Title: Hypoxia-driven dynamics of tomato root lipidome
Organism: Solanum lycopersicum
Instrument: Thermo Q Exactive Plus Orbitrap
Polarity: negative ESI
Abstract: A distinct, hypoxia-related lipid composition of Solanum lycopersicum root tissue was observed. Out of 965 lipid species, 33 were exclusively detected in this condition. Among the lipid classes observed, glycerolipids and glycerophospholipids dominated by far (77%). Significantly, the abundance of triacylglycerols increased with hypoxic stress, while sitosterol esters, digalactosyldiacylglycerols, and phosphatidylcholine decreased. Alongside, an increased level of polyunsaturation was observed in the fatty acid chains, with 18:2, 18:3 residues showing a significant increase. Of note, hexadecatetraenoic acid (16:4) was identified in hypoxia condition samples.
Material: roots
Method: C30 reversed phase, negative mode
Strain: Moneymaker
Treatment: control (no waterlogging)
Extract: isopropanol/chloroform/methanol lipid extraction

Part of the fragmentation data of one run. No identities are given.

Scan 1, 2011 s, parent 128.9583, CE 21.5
71.069|100.0,85.028|97.8,96.892|19.3,101.023|44.7,126.117|15.3

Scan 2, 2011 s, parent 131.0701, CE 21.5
62.900|10.6,71.065|23.4,71.069|26.2,85.064|32.6,87.044|100.0,
99.924|13.1,113.925|20.7,113.933|11.3,117.122|10.0,131.070|58.7

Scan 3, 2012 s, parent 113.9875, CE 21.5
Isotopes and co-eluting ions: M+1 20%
57.033|3.6,59.049|5.9,68.994|100.0,69.998|82.5,113.988|16.9

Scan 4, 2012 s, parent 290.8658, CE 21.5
164.888|9.9,258.876|100.0,290.866|4.3

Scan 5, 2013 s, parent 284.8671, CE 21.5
70.968|9.3,112.984|11.1,131.942|2.2,158.889|9.5,252.877|100.0,
252.903|3.9,284.868|2.6

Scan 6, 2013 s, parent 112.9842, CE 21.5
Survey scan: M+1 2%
59.049|2.0,68.994|100.0,70.226|2.1,112.984|9.2

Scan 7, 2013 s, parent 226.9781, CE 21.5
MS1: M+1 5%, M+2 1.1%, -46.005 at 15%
68.994|7.7,112.984|100.0

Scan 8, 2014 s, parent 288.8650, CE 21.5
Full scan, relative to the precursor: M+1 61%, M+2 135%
112.984|3.0,162.887|9.9,256.875|100.0,288.866|3.5

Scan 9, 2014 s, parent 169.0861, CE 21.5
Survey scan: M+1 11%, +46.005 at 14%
71.049|9.3,97.064|7.0,123.080|3.1,125.060|11.9,125.096|100.0,
126.099|3.8,169.086|43.0

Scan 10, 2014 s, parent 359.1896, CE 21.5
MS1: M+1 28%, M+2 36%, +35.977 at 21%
59.924|4.1,63.040|4.0,68.978|28.6,68.982|100.0,112.984|7.8,
233.165|17.6,295.182|7.3

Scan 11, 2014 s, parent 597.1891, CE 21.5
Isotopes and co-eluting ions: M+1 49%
69.885|21.5,69.889|5.6,96.013|2.5,100.932|14.4,112.984|14.5,
115.919|49.9,121.988|2.4,158.974|100.0,186.911|2.7,525.494|3.2

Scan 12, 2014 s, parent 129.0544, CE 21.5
57.975|21.1,61.987|28.8,85.028|100.0,101.023|56.4,106.904|20.3,
129.054|44.8

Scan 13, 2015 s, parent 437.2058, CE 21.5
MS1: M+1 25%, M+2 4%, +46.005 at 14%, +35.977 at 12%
68.994|9.3,112.984|100.0

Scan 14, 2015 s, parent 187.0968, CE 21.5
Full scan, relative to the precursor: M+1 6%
99.924|3.4,115.919|3.9,116.927|2.3,125.096|52.2,126.100|2.7,
142.897|10.3,143.898|12.6,158.892|17.5,159.893|20.8,187.097|100.0

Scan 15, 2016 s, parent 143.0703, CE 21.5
54.081|48.2,85.111|52.7,113.925|100.0

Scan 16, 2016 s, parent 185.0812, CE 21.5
97.064|3.3,113.096|3.9,123.080|6.8,125.096|22.0,138.888|5.0,
140.899|62.3,141.091|55.4,156.894|100.0,167.070|5.3,185.081|35.9

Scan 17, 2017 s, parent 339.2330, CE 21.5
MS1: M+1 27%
163.111|3.7,339.233|100.0

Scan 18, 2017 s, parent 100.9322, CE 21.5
52.960|2.1,57.033|2.2,100.932|100.0

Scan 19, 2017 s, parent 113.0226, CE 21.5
59.049|2.1,68.994|100.0

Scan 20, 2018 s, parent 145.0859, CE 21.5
66.905|4.9,81.033|4.6,83.049|38.3,99.080|22.4,100.932|40.2,
101.059|36.5,115.919|100.0,116.919|8.9,127.039|4.6,145.086|34.5

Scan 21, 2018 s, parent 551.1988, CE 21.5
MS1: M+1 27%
68.994|10.4,112.984|100.0

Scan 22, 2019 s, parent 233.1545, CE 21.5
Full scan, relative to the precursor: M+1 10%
112.984|9.3,138.999|25.7,157.884|5.5,158.893|4.1,159.893|6.6,
188.942|7.6,200.866|5.0,200.939|22.8,201.940|21.2,233.152|100.0

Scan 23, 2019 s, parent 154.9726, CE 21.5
58.990|9.9,60.986|25.5,68.994|17.0,101.037|2.4,111.044|2.8,
111.080|3.2,112.984|100.0,154.973|2.5

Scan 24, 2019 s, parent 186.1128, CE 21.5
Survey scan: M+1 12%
63.913|1.6,78.094|1.5,97.064|4.0,99.924|2.5,125.096|59.9,
141.903|1.7,142.094|1.8,142.897|12.3,158.892|19.2,186.113|100.0

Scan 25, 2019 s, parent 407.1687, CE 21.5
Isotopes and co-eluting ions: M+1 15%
59.918|2.3,68.994|3.1,88.999|2.9,112.984|100.0,143.955|2.8,
149.935|2.5,166.204|3.1,313.823|3.4

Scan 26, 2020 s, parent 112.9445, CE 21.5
59.049|2.4,68.994|100.0

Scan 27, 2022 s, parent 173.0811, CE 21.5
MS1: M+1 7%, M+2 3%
59.012|6.8,78.953|4.6,100.943|2.4,111.080|61.5,112.984|5.9,
129.055|3.2,129.091|4.5,129.878|2.5,156.894|3.4,173.081|100.0

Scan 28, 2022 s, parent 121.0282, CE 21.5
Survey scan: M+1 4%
61.986|3.3,70.049|8.7,70.053|15.9,90.867|2.1,94.028|4.3,
121.028|100.0

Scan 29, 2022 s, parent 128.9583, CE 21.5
54.093|12.6,54.544|12.3,69.211|11.3,70.174|16.8,70.178|100.0,
85.028|53.5,97.265|19.2,101.023|21.8

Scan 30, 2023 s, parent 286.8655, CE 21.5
60.908|2.8,86.899|3.3,112.984|11.7,130.047|3.1,144.952|3.2,
160.888|9.5,254.875|100.0,279.736|3.2,286.864|3.5

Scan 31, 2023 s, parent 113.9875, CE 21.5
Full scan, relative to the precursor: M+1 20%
57.033|3.4,59.049|7.5,68.994|100.0,69.998|92.6,113.988|18.1

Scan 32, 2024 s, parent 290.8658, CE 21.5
70.966|5.0,164.888|9.5,258.876|100.0,290.865|2.6

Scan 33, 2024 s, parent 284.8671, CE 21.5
70.048|15.5,70.052|4.3,112.984|13.1,158.890|11.3,252.877|100.0,
284.867|3.1

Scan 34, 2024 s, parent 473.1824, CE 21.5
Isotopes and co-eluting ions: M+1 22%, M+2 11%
56.060|4.0,68.994|9.0,112.984|100.0,118.851|4.1,343.043|5.0,
435.295|5.2

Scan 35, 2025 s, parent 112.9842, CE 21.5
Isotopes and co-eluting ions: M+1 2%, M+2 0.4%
59.049|2.4,68.994|100.0,112.984|9.8

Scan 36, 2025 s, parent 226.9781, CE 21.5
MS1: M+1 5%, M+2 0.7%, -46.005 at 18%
68.994|8.4,112.984|100.0

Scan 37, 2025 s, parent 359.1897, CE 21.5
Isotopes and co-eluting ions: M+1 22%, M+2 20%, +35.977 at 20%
54.946|23.7,91.096|24.0,112.984|67.5,186.212|24.2,222.878|26.9,
227.112|24.1,233.166|100.0,235.809|24.1,295.186|24.5,359.186|33.0

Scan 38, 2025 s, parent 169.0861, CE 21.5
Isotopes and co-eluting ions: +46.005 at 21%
63.922|3.2,69.033|3.8,70.921|3.4,71.049|6.3,97.064|10.6,
125.060|9.4,125.096|100.0,126.100|3.9,132.853|3.2,169.086|52.5

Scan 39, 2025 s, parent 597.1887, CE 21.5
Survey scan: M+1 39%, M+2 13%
69.896|4.1,69.900|19.6,100.932|17.2,112.984|17.1,115.919|42.5,
158.974|100.0,332.230|2.0,550.603|2.2

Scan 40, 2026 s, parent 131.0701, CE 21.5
59.012|9.1,85.064|26.1,87.044|100.0,99.924|13.8,113.925|11.0,
131.070|54.3

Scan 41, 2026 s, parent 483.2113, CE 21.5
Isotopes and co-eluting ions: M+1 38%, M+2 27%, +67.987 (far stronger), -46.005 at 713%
100.932|24.5,112.984|80.4,115.919|55.0,131.839|14.2,158.974|100.0,
198.818|13.1

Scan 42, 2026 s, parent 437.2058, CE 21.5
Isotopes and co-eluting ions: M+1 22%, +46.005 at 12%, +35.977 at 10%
68.994|8.4,112.984|100.0

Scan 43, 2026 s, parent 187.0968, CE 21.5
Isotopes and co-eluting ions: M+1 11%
99.925|2.9,125.059|1.8,125.096|48.4,142.897|11.0,143.071|2.0,
143.898|13.6,158.892|15.0,159.893|21.3,169.086|2.0,187.097|100.0

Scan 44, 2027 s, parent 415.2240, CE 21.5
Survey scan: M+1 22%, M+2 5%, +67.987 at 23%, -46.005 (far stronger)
107.845|60.9,112.984|74.8,212.910|100.0,371.108|64.6

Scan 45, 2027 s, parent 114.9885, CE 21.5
54.962|3.5,59.012|4.5,68.994|100.0,69.998|5.1,71.012|7.0,
79.098|3.6,97.930|5.4,99.924|31.6,114.988|11.3

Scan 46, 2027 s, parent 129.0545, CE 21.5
61.987|37.7,71.067|90.4,85.028|100.0,101.023|38.7,129.054|33.8

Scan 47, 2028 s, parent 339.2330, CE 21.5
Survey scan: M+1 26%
163.112|3.5,339.233|100.0

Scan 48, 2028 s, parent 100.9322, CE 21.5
57.033|2.8,100.932|100.0

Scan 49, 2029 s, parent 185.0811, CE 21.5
97.064|5.1,113.095|6.5,123.080|8.7,125.096|21.2,138.889|4.6,
140.899|62.3,141.091|56.6,156.894|100.0,167.070|4.4,185.081|48.4

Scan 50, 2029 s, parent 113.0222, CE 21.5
59.049|2.2,68.994|100.0

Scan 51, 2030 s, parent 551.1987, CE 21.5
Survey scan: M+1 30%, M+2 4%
68.994|9.7,112.984|100.0

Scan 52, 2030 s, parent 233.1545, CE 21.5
112.984|7.6,138.999|24.6,157.884|4.7,158.893|3.8,159.893|8.2,
188.942|6.2,200.867|4.4,200.939|21.4,201.940|23.5,233.153|100.0

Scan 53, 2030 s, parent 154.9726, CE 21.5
58.990|10.2,60.986|26.0,68.994|18.1,101.037|2.1,111.044|2.9,
111.080|2.0,112.984|100.0,154.972|2.3

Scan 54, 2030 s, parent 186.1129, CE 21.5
57.906|1.5,101.009|1.7,112.984|3.5,125.096|66.7,142.094|2.4,
142.897|13.9,158.892|19.8,159.950|1.7,186.113|100.0

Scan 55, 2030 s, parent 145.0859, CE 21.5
59.028|4.4,83.049|41.5,99.080|19.9,99.925|9.1,100.932|44.8,
101.059|54.0,115.919|100.0,116.919|8.6,116.927|9.0,145.086|42.3

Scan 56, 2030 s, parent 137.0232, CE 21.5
93.033|100.0,93.044|26.0,108.020|26.3,137.023|76.1

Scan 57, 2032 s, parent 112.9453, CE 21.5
59.049|2.2,68.994|100.0

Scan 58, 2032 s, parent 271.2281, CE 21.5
68.994|3.2,109.095|2.0,112.984|94.9,225.222|2.3,226.979|2.1,
271.228|100.0

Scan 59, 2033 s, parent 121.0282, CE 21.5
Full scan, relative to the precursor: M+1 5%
71.063|2.1,72.066|2.3,94.029|4.2,109.852|2.4,121.028|100.0

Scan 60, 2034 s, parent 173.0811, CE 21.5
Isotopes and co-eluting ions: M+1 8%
59.012|5.8,76.957|5.9,78.953|5.2,111.080|56.5,112.984|7.4,
129.055|4.1,129.091|5.0,155.886|4.1,156.894|4.1,173.081|100.0

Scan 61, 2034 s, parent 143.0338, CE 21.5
99.044|100.0,143.033|74.3

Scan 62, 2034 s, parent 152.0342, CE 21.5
69.892|2.9,81.916|2.8,108.044|5.0,121.046|2.8,122.036|5.4,
148.947|3.4,152.034|100.0

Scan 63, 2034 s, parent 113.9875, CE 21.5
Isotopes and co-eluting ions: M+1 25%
57.033|3.1,59.049|5.2,68.994|100.0,69.998|84.8,113.988|20.3

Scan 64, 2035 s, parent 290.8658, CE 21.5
164.888|11.1,258.876|100.0,290.866|2.9

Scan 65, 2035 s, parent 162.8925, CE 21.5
105.086|1.1,118.991|4.3,119.012|1.4,119.049|2.6,138.173|1.1,
162.892|100.0

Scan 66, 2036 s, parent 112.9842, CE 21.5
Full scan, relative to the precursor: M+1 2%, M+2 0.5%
59.049|2.0,68.994|100.0,112.984|9.5

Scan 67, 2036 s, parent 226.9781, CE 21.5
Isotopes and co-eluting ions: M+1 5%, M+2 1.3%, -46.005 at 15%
68.994|8.2,112.984|100.0

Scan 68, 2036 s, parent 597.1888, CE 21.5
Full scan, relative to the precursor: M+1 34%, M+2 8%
83.057|2.4,100.932|18.1,112.984|14.3,115.919|45.7,146.925|2.3,
158.974|100.0,338.302|2.5,372.306|2.7

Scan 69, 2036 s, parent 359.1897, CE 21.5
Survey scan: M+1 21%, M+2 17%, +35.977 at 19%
112.984|79.2,229.766|34.3,233.166|100.0,295.180|35.9,359.185|87.5

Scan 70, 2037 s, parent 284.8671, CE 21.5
112.984|8.6,158.890|8.9,230.153|2.1,252.877|100.0,261.783|2.0

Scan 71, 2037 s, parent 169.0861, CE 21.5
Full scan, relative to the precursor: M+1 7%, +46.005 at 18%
70.047|7.9,70.051|27.9,71.049|8.7,80.102|3.1,97.064|4.8,
125.059|8.3,125.096|100.0,169.086|43.4

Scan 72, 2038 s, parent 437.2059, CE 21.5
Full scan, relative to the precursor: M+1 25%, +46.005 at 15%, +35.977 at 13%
68.994|9.3,112.984|100.0

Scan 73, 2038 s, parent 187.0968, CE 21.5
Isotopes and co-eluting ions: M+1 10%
99.924|4.0,115.919|2.6,125.096|49.7,126.099|3.0,142.897|10.0,
143.071|2.8,143.898|13.8,158.892|15.1,159.893|19.5,187.097|100.0

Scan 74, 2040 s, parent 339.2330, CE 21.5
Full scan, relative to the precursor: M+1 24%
163.111|3.7,339.233|100.0

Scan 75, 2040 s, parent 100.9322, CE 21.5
55.952|2.4,57.033|3.2,83.007|2.2,86.099|2.2,97.997|2.5,
100.932|100.0

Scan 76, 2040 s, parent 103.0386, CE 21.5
53.067|4.5,57.033|100.0,59.049|24.9,61.987|4.8,103.038|30.9

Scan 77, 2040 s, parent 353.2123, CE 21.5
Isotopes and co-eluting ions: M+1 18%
112.984|1.3,353.212|100.0

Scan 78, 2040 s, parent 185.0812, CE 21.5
123.080|6.2,125.096|15.2,129.092|3.8,140.899|51.3,141.003|3.8,
141.091|55.9,150.823|4.2,156.894|100.0,185.081|35.4

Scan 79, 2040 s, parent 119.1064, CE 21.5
61.987|100.0

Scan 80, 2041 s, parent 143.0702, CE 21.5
55.197|29.2,57.365|29.0,61.987|33.1,70.499|27.7,71.177|100.0,
71.181|61.3,71.184|45.6,75.160|25.8,75.795|29.5,143.070|57.5

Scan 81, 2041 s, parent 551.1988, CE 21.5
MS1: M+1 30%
68.994|10.0,112.984|100.0

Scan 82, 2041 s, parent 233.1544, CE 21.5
71.105|6.0,112.984|8.2,138.999|27.4,157.884|5.8,158.891|4.3,
159.893|7.0,188.942|5.5,200.940|22.4,201.940|26.4,233.153|100.0

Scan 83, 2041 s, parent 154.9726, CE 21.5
58.990|11.6,60.986|28.3,68.994|16.4,111.044|3.0,112.984|100.0,
154.973|2.2

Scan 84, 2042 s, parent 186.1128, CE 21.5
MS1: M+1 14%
52.956|1.4,112.984|2.2,125.096|58.8,142.094|1.5,142.123|1.5,
142.897|11.5,158.892|18.8,186.113|100.0

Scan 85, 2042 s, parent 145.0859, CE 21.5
83.049|38.9,99.080|24.5,100.932|43.9,101.059|36.3,103.976|4.6,
115.919|100.0,116.920|10.8,116.927|7.2,145.086|33.9

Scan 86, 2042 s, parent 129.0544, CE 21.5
85.028|100.0,99.924|22.1,101.023|45.0,129.055|31.2

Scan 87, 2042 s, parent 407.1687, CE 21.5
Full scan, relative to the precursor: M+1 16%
57.943|3.1,68.994|7.7,112.984|100.0,304.737|3.1

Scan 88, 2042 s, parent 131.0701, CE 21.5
85.064|42.4,87.044|100.0,113.925|27.9,116.955|13.2,131.070|85.4

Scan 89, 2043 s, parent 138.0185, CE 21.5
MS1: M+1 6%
94.028|2.0,108.020|12.3,111.008|3.8,138.018|100.0

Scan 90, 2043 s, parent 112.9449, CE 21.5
59.049|2.2,68.994|100.0

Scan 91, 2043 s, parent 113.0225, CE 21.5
59.049|2.2,68.994|100.0

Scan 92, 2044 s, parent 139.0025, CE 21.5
71.917|15.8,95.049|16.7,96.092|16.1,96.959|64.9,111.007|92.8,
139.004|100.0

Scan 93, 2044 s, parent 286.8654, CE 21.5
64.074|2.8,99.936|3.4,112.984|12.1,160.888|9.6,254.875|100.0,
269.921|3.1

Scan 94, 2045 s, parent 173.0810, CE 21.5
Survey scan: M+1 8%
59.012|6.3,78.953|4.7,111.080|64.5,112.984|12.5,127.112|4.2,
129.055|3.9,129.091|8.7,129.878|3.1,156.894|4.1,173.081|100.0

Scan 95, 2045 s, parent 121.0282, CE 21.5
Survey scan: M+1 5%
63.274|2.2,70.546|15.4,84.153|2.0,87.675|1.9,94.028|5.3,
97.266|2.0,121.028|100.0

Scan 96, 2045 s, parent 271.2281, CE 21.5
59.012|2.6,68.994|3.5,70.998|3.2,71.002|8.7,112.984|98.2,
161.114|2.0,177.844|2.3,226.978|2.9,247.838|2.4,271.228|100.0

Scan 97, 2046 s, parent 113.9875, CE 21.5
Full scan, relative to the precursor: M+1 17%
57.033|2.3,59.049|7.4,68.994|100.0,69.998|88.1,113.988|17.2

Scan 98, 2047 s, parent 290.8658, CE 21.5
70.965|2.5,70.969|5.4,112.984|3.0,164.888|13.4,258.876|100.0,
290.867|3.1

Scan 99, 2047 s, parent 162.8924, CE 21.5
70.049|5.4,70.053|5.4,85.039|0.9,118.991|3.5,119.049|5.1,
135.841|1.1,162.892|100.0

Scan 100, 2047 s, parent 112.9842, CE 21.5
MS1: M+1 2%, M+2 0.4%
59.049|2.1,68.994|100.0,112.984|9.1
